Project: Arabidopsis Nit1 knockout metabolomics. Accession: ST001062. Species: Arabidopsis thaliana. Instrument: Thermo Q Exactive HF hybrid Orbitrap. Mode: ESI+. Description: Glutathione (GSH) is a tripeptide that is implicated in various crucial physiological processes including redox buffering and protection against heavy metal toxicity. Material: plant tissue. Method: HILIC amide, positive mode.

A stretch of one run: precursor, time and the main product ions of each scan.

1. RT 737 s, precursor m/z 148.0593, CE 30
148.0597|100
103.0375|95
124.9932|55
107.8574|55
84.0445|50
63.0066|49

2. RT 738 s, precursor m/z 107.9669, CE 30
80.0496|100
100.1254|42

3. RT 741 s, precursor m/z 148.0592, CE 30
148.0594|100
73.4172|86
79.4554|85
83.7331|84
95.0974|79
56.6930|74
55.0547|73
78.6163|66

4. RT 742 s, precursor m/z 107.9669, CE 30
80.0496|100
80.9862|53
88.9279|48

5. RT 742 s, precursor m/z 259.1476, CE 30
154.9691|100
219.6110|7
219.5910|7
62.9819|6
94.4347|6
234.1237|5
107.4428|5
60.1067|4
107.1729|4

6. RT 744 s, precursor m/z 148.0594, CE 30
55.0548|100
148.0587|91
82.0654|87
82.0965|58

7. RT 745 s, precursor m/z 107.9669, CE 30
80.0493|100
90.9380|75
72.5266|72
60.6735|63
54.5543|60
53.6674|54

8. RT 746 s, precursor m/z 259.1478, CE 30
154.9691|100
254.6378|6

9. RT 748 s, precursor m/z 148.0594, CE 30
148.0599|100
84.0446|89
56.0553|52
59.9213|41

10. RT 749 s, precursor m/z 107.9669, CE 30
80.0495|100
100.7293|48
69.5763|46
64.1256|44
84.8091|41
61.1195|40
100.8817|38

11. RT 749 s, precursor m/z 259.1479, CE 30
154.9694|100
62.9818|11
66.9451|6

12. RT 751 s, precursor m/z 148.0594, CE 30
84.0445|100
125.0885|60
79.0219|60
80.9130|60

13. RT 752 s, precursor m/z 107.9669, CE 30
77.6185|100
58.9826|97
97.2774|85

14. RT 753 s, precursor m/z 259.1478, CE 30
154.9691|100
56.6673|5
105.9430|5
123.4164|5
197.4146|4
55.4615|4

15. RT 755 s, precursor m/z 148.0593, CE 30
84.0444|100
55.0546|80
54.5177|72
60.4663|71

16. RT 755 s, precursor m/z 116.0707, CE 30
70.0653|100
116.0707|33

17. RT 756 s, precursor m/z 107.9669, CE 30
80.0495|100
60.0585|43
74.0858|42

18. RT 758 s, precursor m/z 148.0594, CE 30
84.0442|100
55.0545|89
145.8513|72

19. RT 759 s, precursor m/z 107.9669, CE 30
80.0495|100
85.9849|91
53.9350|82

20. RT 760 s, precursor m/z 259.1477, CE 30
154.9693|100
62.9820|6
109.0487|5
123.9915|5

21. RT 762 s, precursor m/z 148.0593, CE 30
84.0447|100
89.0227|86
94.6278|82
63.0068|76
58.8331|75
97.6378|70
51.1674|67

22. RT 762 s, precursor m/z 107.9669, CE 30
80.0496|100
66.0565|63
50.0436|59

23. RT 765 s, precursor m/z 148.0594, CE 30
84.0448|100
148.0594|65
103.9245|55
72.2553|50
54.7698|49
77.8664|47

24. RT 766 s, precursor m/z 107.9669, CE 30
80.0494|100
75.6926|45
73.4581|42
51.2110|38

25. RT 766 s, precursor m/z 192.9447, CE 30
107.9670|100
59.0669|4

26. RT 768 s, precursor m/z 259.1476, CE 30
154.9691|100
62.9819|9
104.7300|6
87.6857|5
94.8201|5

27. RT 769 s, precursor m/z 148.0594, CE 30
84.0443|100
86.0311|76
63.0069|75
94.9998|75
90.9352|64

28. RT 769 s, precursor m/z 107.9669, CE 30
90.4570|100
80.0494|96
51.4078|87

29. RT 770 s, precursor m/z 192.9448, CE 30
107.9669|100

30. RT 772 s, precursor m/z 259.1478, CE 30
154.9692|100
62.9821|10
215.2317|5
245.2336|5
